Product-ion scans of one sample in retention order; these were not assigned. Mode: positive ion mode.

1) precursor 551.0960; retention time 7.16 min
mass: 89.059,149.027,179.032,189.055,207.070,229.048,247.098,345.064,363.109,385.079,385.096,403.103,404.104,413.125,435.100,512.135,546.762,551.103
RelativeIntensity: 5,13,19,6,7,27,8,9,48,6,14,100,7,11,6,7,5,19

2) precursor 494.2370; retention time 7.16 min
mass: 128.082,210.160,223.101,233.077,265.107,275.065,292.074,322.106,326.112,359.095,374.072,392.186,402.214,445.247,465.738,466.738,476.172,486.264
RelativeIntensity: 98,56,99,61,68,72,56,100,59,57,84,50,90,68,57,54,57,49

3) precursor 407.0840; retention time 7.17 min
mass: 105.071,121.032,122.039,149.024,171.007,179.043,188.991,193.089,201.077,207.064,207.072,229.048,230.192,256.262,260.014,289.796,321.186,371.282
RelativeIntensity: 13,10,12,100,15,9,10,9,10,44,33,50,9,8,8,10,17,9

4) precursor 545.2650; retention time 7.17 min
mass: 149.021,149.027,157.046,193.053,193.062,207.059,207.070,251.174,259.132,265.102,305.071,305.107,329.147,363.108,363.133,520.074,536.295,545.272
RelativeIntensity: 8,7,6,13,14,11,18,8,6,6,7,7,6,16,9,6,12,100

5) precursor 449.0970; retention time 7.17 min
mass: 121.102,149.021,149.030,203.072,207.069,229.045,229.056,230.053,238.097,261.106,267.157,314.277,367.170,368.239,373.183,376.237,409.169,431.320
RelativeIntensity: 13,12,45,11,73,100,75,20,12,12,13,16,12,18,15,13,22,26

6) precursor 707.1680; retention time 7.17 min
mass: 106.034,143.110,177.109,265.135,354.124,355.110,380.022,426.153,433.657,516.758,585.808,589.240,620.179,648.257,654.837,662.352,666.255,689.520
RelativeIntensity: 100,61,38,38,45,53,43,51,39,44,60,46,85,47,58,39,54,46

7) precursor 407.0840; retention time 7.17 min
mass: 55.057,133.105,149.023,149.034,171.006,184.029,189.057,190.091,207.069,209.799,219.135,229.048,229.061,229.162,244.093,254.093,310.190,325.038
RelativeIntensity: 14,15,51,15,46,21,13,13,100,13,19,100,17,13,17,20,20,17

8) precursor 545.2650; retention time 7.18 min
mass: 108.064,157.048,207.066,208.063,250.241,280.995,289.075,337.176,363.107,382.737,394.174,413.115,413.125,453.159,505.287,527.269,527.328,529.214
RelativeIntensity: 59,31,100,31,50,31,38,36,59,45,33,42,88,29,29,31,39,30

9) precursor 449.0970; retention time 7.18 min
mass: 114.100,127.061,149.025,171.004,207.066,229.050,247.072,252.134,265.106,268.165,293.100,317.096,344.301,367.164,373.103,390.176,431.279,432.138
RelativeIntensity: 15,13,32,14,56,100,8,9,21,8,11,8,18,15,10,11,10,8

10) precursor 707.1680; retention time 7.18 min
mass: 189.115,207.062,348.224,397.196,527.124,535.356,536.793,546.253,579.340,591.242,591.320,598.570,601.792,613.256,633.863,689.364,698.268,698.940
RelativeIntensity: 36,84,34,40,40,44,61,48,38,33,35,37,44,61,43,49,100,48

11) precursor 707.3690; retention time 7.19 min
mass: 177.085,192.994,207.059,208.086,225.122,248.213,389.148,406.207,415.206,435.202,468.355,470.215,496.257,496.677,522.261,551.113,631.142,654.358
RelativeIntensity: 62,85,72,62,59,64,68,81,87,68,77,91,100,62,72,87,72,96

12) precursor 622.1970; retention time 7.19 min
mass: 206.198,207.065,208.068,265.108,266.125,276.137,296.224,381.118,413.122,414.115,471.164,513.741,541.174,547.166,549.548,587.169,587.190,588.169
RelativeIntensity: 6,100,7,62,6,6,11,7,76,8,28,7,8,7,10,10,15,11

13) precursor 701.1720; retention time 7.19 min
mass: 305.116,313.156,322.163,394.208,419.074,453.104,465.211,482.094,535.162,540.985,569.336,576.178,576.247,576.351,596.005,607.103,623.331,685.410
RelativeIntensity: 44,96,66,84,48,56,47,49,57,47,100,64,66,60,47,73,60,61

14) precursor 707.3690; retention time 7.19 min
mass: 193.138,207.062,281.100,392.245,441.167,448.242,475.106,486.304,503.741,528.474,543.534,561.141,566.170,574.339,656.199,661.405,678.135,698.909
RelativeIntensity: 61,100,48,78,57,48,64,62,73,54,83,47,61,56,69,51,49,51

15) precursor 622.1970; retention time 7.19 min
mass: 149.025,157.055,207.065,208.073,265.108,381.116,400.765,413.118,413.135,414.119,414.145,421.150,472.164,539.159,541.173,587.178,588.183,622.202
RelativeIntensity: 22,18,100,10,85,8,8,68,67,17,10,10,12,10,14,33,16,13

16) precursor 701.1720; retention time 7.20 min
mass: 133.098,177.125,245.016,247.092,361.018,419.066,419.108,420.083,469.069,524.386,555.639,573.566,628.310,639.413,643.126,646.836,651.319,701.174
RelativeIntensity: 6,6,6,5,6,6,5,6,6,5,12,5,5,7,6,5,7,100

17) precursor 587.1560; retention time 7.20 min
mass: 149.022,157.050,171.048,175.061,189.057,207.066,208.066,208.074,208.083,215.095,247.101,265.105,277.069,297.042,355.083,395.111,413.120,414.134
RelativeIntensity: 30,17,5,6,7,100,4,4,4,6,16,6,13,7,37,4,37,6

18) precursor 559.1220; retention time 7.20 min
mass: 157.051,179.031,180.034,207.065,229.045,229.062,237.071,265.109,279.212,363.102,385.081,403.093,403.108,404.106,443.137,473.203,515.322,543.932
RelativeIntensity: 20,100,8,19,13,14,9,19,11,16,16,10,10,8,15,18,8,16

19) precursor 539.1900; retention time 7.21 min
mass: 107.083,129.055,207.072,215.113,247.065,247.080,261.084,264.122,265.110,301.105,301.119,304.771,315.137,408.217,467.760,498.225,499.184,522.374
RelativeIntensity: 19,15,20,15,40,17,100,16,15,19,85,13,42,13,14,15,12,16

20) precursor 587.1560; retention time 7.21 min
mass: 149.020,149.027,157.052,175.068,189.055,207.066,208.078,215.092,247.103,265.109,277.071,297.056,335.119,355.081,355.095,413.125,414.125,569.166
RelativeIntensity: 25,13,28,8,12,100,6,7,13,6,10,10,6,33,10,73,8,7

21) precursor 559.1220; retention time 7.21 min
mass: 179.032,182.159,203.174,207.065,229.053,237.073,247.098,318.162,336.171,363.105,382.195,385.082,403.100,421.148,433.329,502.370,524.246,541.248
RelativeIntensity: 100,10,14,27,13,33,12,11,10,36,15,24,20,13,17,20,10,14

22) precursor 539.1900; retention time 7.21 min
mass: 207.071,209.173,247.065,247.076,247.105,248.078,261.078,261.088,261.103,280.198,301.113,302.118,315.130,315.140,451.290,459.230,503.171,520.820
RelativeIntensity: 43,23,36,31,21,24,98,100,23,20,100,28,93,68,21,33,22,25

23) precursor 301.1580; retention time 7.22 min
mass: 123.120,142.082,147.104,159.098,161.098,173.150,175.114,201.140,219.111,219.964,220.107,227.152,241.192,255.077,259.147,269.083,283.105,283.120
RelativeIntensity: 59,50,49,59,99,59,75,99,100,74,56,60,53,60,62,53,46,58

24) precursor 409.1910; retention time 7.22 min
mass: 100.111,155.071,163.039,173.083,181.146,204.148,221.077,250.093,255.032,275.153,303.174,336.261,343.189,349.287,365.238,369.133,393.359,409.186
RelativeIntensity: 40,49,79,89,72,59,64,44,44,52,86,42,100,49,43,40,43,45

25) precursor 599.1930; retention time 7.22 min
mass: 149.021,150.036,215.047,224.140,229.049,265.107,291.031,293.212,383.131,385.173,428.133,444.303,470.329,516.689,545.260,564.330,565.179,581.204
RelativeIntensity: 22,23,23,33,24,100,44,23,59,27,39,23,25,47,25,28,22,23

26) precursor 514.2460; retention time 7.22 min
mass: 118.094,131.068,171.069,215.090,225.154,241.111,247.164,265.103,265.113,266.119,305.162,306.158,310.178,323.155,334.267,341.070,454.217,496.302
RelativeIntensity: 14,18,16,43,14,14,14,49,100,28,14,17,14,48,17,14,14,14

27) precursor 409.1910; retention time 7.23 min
mass: 97.068,101.061,149.026,174.134,183.152,184.178,188.164,221.079,234.196,254.196,269.918,278.187,283.151,327.158,368.156,369.165,373.252,391.223
RelativeIntensity: 45,67,56,32,30,61,42,100,54,30,35,46,42,52,35,40,32,28

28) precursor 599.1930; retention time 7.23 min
mass: 222.967,265.107,266.107,276.167,314.173,320.185,324.121,375.148,385.162,397.198,421.117,444.315,489.305,521.248,523.180,525.646,563.887,586.804
RelativeIntensity: 34,99,50,30,37,34,45,39,100,39,47,30,31,41,34,33,54,45

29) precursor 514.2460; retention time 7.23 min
mass: 131.071,207.065,207.076,208.071,215.090,215.100,247.101,263.132,265.106,299.069,322.331,323.148,325.188,350.203,368.156,457.195,474.159,511.249
RelativeIntensity: 50,19,19,26,28,37,37,23,85,17,34,100,17,17,17,33,18,17

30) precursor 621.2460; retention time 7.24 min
mass: 101.066,105.045,155.067,155.075,157.048,207.065,241.111,259.123,265.103,293.193,358.218,381.111,394.186,413.120,439.101,576.320,587.204,608.766
RelativeIntensity: 20,10,14,17,14,73,30,17,27,11,10,9,12,100,10,16,10,16

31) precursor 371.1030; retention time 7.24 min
mass: 109.063,113.025,141.091,169.087,223.095,251.090,252.093,253.196
RelativeIntensity: 2,2,15,10,2,100,7,3

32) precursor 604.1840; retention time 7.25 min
mass: 149.023,157.050,158.050,158.057,189.051,207.066,208.066,246.104,247.065,265.106,265.130,266.109,266.120,355.087,363.099,363.111,413.126,540.188
RelativeIntensity: 31,100,5,5,4,58,9,5,4,58,5,6,6,5,7,14,13,4

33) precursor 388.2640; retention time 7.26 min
mass: 105.073,162.091,162.100,175.096,179.091,243.183,246.146,260.210,261.198,262.205,274.094,279.207,280.197,280.212,305.179,307.240,347.187,388.261
RelativeIntensity: 3,7,6,3,5,4,4,3,100,7,3,25,3,3,3,4,4,4

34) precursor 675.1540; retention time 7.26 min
mass: 149.027,155.137,193.053,237.078,237.085,251.091,251.109,382.148,403.226,425.079,453.253,475.068,489.775,514.245,632.199,635.221,648.163,654.885
RelativeIntensity: 40,15,39,100,49,44,20,21,12,14,17,18,14,18,15,17,18,22

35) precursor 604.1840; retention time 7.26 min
mass: 99.005,99.014,149.022,149.032,157.050,158.053,207.067,208.069,265.108,266.113,317.145,350.094,363.108,363.134,413.131,504.761,560.285,587.414
RelativeIntensity: 4,6,31,13,100,7,53,6,65,10,4,4,15,3,3,3,3,4

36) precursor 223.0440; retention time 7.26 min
mass: 77.041,93.039,97.966,97.973,97.978,101.950,103.053,103.060,121.028,121.038,122.034,129.033,152.062,167.088,178.081,179.092,208.124,209.116
RelativeIntensity: 10,8,17,22,8,8,28,15,100,14,16,50,9,27,35,7,7,7

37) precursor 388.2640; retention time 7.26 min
mass: 143.060,161.107,162.093,178.127,209.091,229.155,244.191,260.209,261.196,262.190,262.203,279.198,279.208,279.224,280.203,280.215,324.251,347.157
RelativeIntensity: 4,4,10,8,6,6,9,7,100,13,7,12,28,6,5,7,5,5

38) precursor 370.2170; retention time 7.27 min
mass: 97.100,100.074,110.060,111.045,125.094,125.101,128.071,128.080,141.092,142.125,143.105,182.151,182.159,210.149,223.104,224.199,242.220,251.091
RelativeIntensity: 10,17,9,44,13,15,49,10,19,12,13,38,17,62,11,23,12,100

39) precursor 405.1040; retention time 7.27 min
mass: 196.170,207.066,239.082,240.232,241.229,246.043,249.117,260.147,263.226,281.143,303.095,310.183,329.109,343.228,364.158,365.182,365.196,388.198
RelativeIntensity: 43,40,40,100,46,56,49,46,50,44,53,68,78,96,44,61,62,56

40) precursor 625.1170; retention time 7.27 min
mass: 195.023,207.066,207.077,243.147,265.107,269.154,318.286,359.203,397.306,413.127,420.069,427.016,453.113,455.287,491.650,527.132,553.314,608.364
RelativeIntensity: 34,46,26,22,100,38,46,34,44,25,23,94,61,41,58,38,26,30

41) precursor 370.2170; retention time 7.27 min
mass: 97.103,100.114,111.045,124.110,125.097,126.109,128.067,128.076,169.084,182.152,182.164,210.149,211.157,224.202,242.214,251.090,251.101,252.159
RelativeIntensity: 12,35,58,9,21,8,17,28,10,18,14,58,10,35,16,100,32,10

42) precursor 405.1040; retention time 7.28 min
mass: 123.083,123.108,127.041,158.166,184.141,193.083,199.040,211.105,240.230,240.243,241.250,261.145,261.160,267.111,306.134,345.173,347.187,387.131
RelativeIntensity: 53,49,54,58,47,53,55,51,80,72,100,81,68,54,82,55,44,48

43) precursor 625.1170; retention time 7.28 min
mass: 207.066,209.081,229.118,258.189,263.137,265.101,265.123,266.110,382.312,414.348,427.004,442.374,453.121,526.205,543.155,561.349,607.232,608.326
RelativeIntensity: 68,56,100,47,47,63,57,69,45,47,68,64,68,42,68,40,64,95

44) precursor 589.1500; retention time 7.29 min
mass: 123.078,130.060,193.049,207.068,237.067,237.085,388.794,392.990,399.142,417.681,469.117,533.603,543.262,544.228,560.286,560.799,570.993,572.819
RelativeIntensity: 34,27,46,41,42,100,32,28,38,32,61,60,32,38,33,32,64,30

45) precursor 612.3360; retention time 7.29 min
mass: 89.063,99.045,112.120,114.055,133.084,149.020,149.027,157.055,177.112,207.064,212.120,347.198,395.097,401.218,454.118,496.293,513.211,569.195
RelativeIntensity: 23,100,28,22,14,20,20,18,52,39,17,14,49,52,15,16,15,22

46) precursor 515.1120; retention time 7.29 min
mass: 86.063,149.024,207.067,216.064,247.058,251.077,265.118,284.169,291.115,305.195,349.106,367.115,368.118,395.080,395.097,409.198,414.804,447.726
RelativeIntensity: 11,40,7,7,100,8,9,8,7,7,24,10,8,53,9,7,8,7

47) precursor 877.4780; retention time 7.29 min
mass: 209.200,305.164,389.153,407.244,470.715,511.133,539.148,730.149,772.085,808.359,820.462,824.643,834.323,834.480,835.510,859.962,861.525,877.478
RelativeIntensity: 3,2,7,2,2,4,3,2,3,3,4,2,3,3,3,3,10,100

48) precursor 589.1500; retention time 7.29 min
mass: 101.119,133.105,168.090,172.141,207.066,254.096,265.118,319.154,321.133,366.099,389.216,400.235,404.047,459.245,461.309,539.943,548.087,571.269
RelativeIntensity: 40,51,35,100,86,35,64,38,36,56,40,46,47,51,44,42,56,69

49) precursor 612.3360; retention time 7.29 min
mass: 99.040,99.047,163.121,207.040,229.061,274.078,333.161,353.214,359.099,424.342,450.159,463.267,465.228,488.211,552.899,595.345,599.369,612.334
RelativeIntensity: 13,26,12,13,17,14,15,9,13,19,12,12,18,10,12,17,10,100

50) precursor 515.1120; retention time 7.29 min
mass: 121.064,207.061,207.072,209.090,215.093,229.050,240.239,247.058,265.110,267.118,349.106,367.118,395.060,395.078,423.891,443.296,487.258,497.204
RelativeIntensity: 7,13,9,7,7,19,8,100,11,7,20,14,11,45,7,13,8,8

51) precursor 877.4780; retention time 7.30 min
mass: 107.085,123.085,128.074,261.133,329.167,336.035,369.229,543.152,656.823,709.037,721.972,813.347,816.917,859.303,860.404,861.518,868.350,877.478
RelativeIntensity: 5,3,3,3,3,3,4,3,2,3,2,4,5,3,3,6,4,100

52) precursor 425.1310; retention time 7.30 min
mass: 101.060,101.066,101.072,113.118,149.026,175.150,207.178,231.067,244.118,245.111,266.149,275.161,309.228,312.127,326.146,326.158,385.153,385.204
RelativeIntensity: 100,54,24,28,67,21,59,43,23,35,25,23,38,50,19,27,53,24

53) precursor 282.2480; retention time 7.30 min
mass: 70.067,83.084,84.089,105.041,112.113,113.122,129.070,134.098,141.054,149.023,157.093,174.057,212.072,222.133,238.149,238.159,252.177,253.096
RelativeIntensity: 6,6,14,8,100,9,13,6,6,6,7,6,10,11,6,10,9,7

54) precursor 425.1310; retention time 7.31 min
mass: 81.072,101.057,101.064,109.982,149.023,212.118,242.059,256.067,259.099,303.096,326.227,348.740,385.035,385.144,385.166,387.258,407.166,407.249
RelativeIntensity: 33,100,82,51,58,39,39,32,74,58,46,37,33,47,47,37,60,75

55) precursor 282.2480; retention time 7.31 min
mass: 81.069,83.085,93.989,112.111,112.120,116.108,125.063,128.009,133.983,134.099,145.066,147.044,149.026,151.115,181.105,194.108,221.094,225.125
RelativeIntensity: 17,49,22,100,49,20,14,13,15,19,16,13,32,19,16,21,18,18

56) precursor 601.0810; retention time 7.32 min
mass: 149.021,161.071,167.071,189.017,207.067,213.123,229.045,247.057,305.091,305.103,392.032,395.074,435.106,436.109,453.116,454.122,454.136,483.990
RelativeIntensity: 13,14,10,11,74,10,12,57,17,32,9,84,71,16,100,9,15,11

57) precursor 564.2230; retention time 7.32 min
mass: 59.047,117.092,121.027,149.024,189.056,207.064,208.070,265.105,265.119,266.107,297.237,323.150,391.214,441.816,474.161,490.293,506.352,530.283
RelativeIntensity: 6,10,5,42,6,73,11,100,45,8,7,22,6,5,5,7,6,6

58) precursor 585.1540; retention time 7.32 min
mass: 149.033,207.061,265.107,265.117,287.132,312.235,316.172,361.161,367.098,437.156,475.068,480.356,521.283,543.158,544.150,544.172,545.159,567.462
RelativeIntensity: 18,29,22,27,15,14,18,32,19,14,17,16,15,18,100,18,29,17

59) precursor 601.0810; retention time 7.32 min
mass: 149.022,149.029,207.068,207.081,247.061,247.097,248.073,265.103,267.124,305.099,317.878,395.075,396.082,435.106,437.871,453.106,453.124,454.126
RelativeIntensity: 15,17,74,15,59,9,9,13,11,31,16,84,16,100,8,51,47,9

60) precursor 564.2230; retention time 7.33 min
mass: 149.025,149.033,150.028,189.053,207.064,208.061,265.109,266.101,266.109,266.119,323.149,323.162,384.293,442.803,498.244,498.543,514.396,564.219
RelativeIntensity: 52,18,6,6,85,7,100,6,7,6,10,5,5,7,4,6,5,11

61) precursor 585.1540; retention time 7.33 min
mass: 98.101,141.093,149.026,149.034,157.054,167.073,184.085,207.075,265.108,417.222,427.022,471.192,471.237,544.141,545.150,563.787,567.255,567.315
RelativeIntensity: 24,24,39,35,42,61,38,57,35,50,29,33,32,100,26,40,28,34

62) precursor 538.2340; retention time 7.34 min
mass: 98.032,180.103,207.065,247.108,257.160,261.086,263.123,265.083,265.108,266.112,299.137,301.120,388.349,445.228,447.287,497.242,516.286,538.228
RelativeIntensity: 4,8,19,3,3,23,4,3,100,16,3,9,3,4,3,5,3,8

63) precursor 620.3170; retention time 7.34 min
mass: 158.059,188.008,211.055,224.148,239.131,265.105,317.156,393.213,435.100,465.286,489.253,522.163,533.088,538.142,539.136,597.356,603.248,620.316
RelativeIntensity: 5,6,4,5,6,11,8,6,6,8,5,7,6,8,16,11,6,100

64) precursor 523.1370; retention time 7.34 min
mass: 149.024,179.028,207.064,229.036,229.051,255.082,255.101,256.086,265.101,265.115,279.161,357.133,357.149,375.132,403.103,404.103,477.138,505.335
RelativeIntensity: 19,12,29,16,41,88,41,16,12,49,12,12,18,28,100,17,24,12

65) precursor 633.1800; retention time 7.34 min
mass: 201.057,203.152,207.060,223.079,249.077,277.073,300.145,339.733,461.129,485.185,486.179,513.129,550.353,551.644,552.240,575.260,615.290,616.211
RelativeIntensity: 30,57,37,33,32,75,39,42,39,100,33,89,32,36,36,31,39,36

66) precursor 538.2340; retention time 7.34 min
mass: 149.030,180.097,189.054,207.065,207.073,229.043,238.143,256.155,256.165,261.088,265.107,266.111,301.113,301.136,331.256,489.208,498.166,501.237
RelativeIntensity: 2,4,4,13,5,3,4,10,6,36,100,22,10,5,3,3,3,4

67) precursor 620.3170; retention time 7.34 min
mass: 141.059,149.027,161.097,243.055,246.074,343.163,355.107,377.190,406.112,431.232,456.229,480.360,498.965,521.167,538.135,539.122,562.771,571.330
RelativeIntensity: 63,89,51,72,52,49,100,58,88,58,60,92,59,61,100,100,73,81

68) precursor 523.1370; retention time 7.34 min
mass: 149.021,157.049,179.029,200.181,207.066,229.051,253.110,255.086,265.103,283.156,292.191,297.091,299.092,349.111,375.149,393.214,403.096,404.106
RelativeIntensity: 18,14,17,19,32,12,13,69,15,16,15,15,13,22,36,21,100,21

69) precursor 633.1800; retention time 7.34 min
mass: 149.027,235.172,265.109,365.124,365.239,381.840,407.171,456.138,485.178,485.199,514.331,516.305,527.320,529.377,542.329,546.158,551.107,625.324
RelativeIntensity: 51,53,46,100,53,49,43,48,96,46,74,44,48,43,48,40,44,77

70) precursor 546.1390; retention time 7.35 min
mass: 99.009,149.023,157.048,189.059,207.066,208.063,208.075,247.103,265.108,355.077,355.090,363.108,412.339,413.123,413.140,414.128,464.316,511.133
RelativeIntensity: 7,53,26,6,100,4,5,5,10,15,11,54,5,21,11,8,5,9

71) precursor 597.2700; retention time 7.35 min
mass: 207.069,208.067,210.147,229.039,265.104,278.158,316.139,317.166,409.184,423.198,426.025,453.339,469.304,477.254,499.249,552.091,580.291,580.425
RelativeIntensity: 51,43,41,41,69,38,35,36,71,100,33,30,28,35,46,29,31,47

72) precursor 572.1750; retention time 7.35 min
mass: 149.036,179.034,207.061,265.108,267.113,307.105,352.993,392.218,411.030,419.159,443.818,469.079,469.107,512.182,542.766,554.274,555.321,562.290
RelativeIntensity: 11,20,23,25,13,16,23,13,24,14,17,100,18,27,11,12,13,13

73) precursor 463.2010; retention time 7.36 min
mass: 123.050,128.071,163.939,167.106,265.112,282.171,315.112,319.102,334.177,347.180,381.151,382.149,386.173,401.234,402.209,421.186,422.993,423.176
RelativeIntensity: 55,71,61,85,72,79,57,72,72,52,64,55,56,89,56,60,63,100

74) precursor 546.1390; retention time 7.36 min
mass: 99.013,149.025,157.048,157.056,189.059,207.065,208.068,265.110,305.062,355.082,356.082,363.105,363.118,364.108,413.122,414.127,511.123,511.142
RelativeIntensity: 4,32,19,6,3,100,10,10,3,20,4,27,15,3,33,8,4,5

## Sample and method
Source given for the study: cover crops
Preparation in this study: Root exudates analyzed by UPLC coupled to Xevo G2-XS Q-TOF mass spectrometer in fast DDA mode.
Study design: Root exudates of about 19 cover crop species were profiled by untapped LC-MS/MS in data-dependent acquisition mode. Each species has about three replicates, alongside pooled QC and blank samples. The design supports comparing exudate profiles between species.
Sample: material: root exudate
Data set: CoverCrop RootExudates LCMS/MS DDA
Accession: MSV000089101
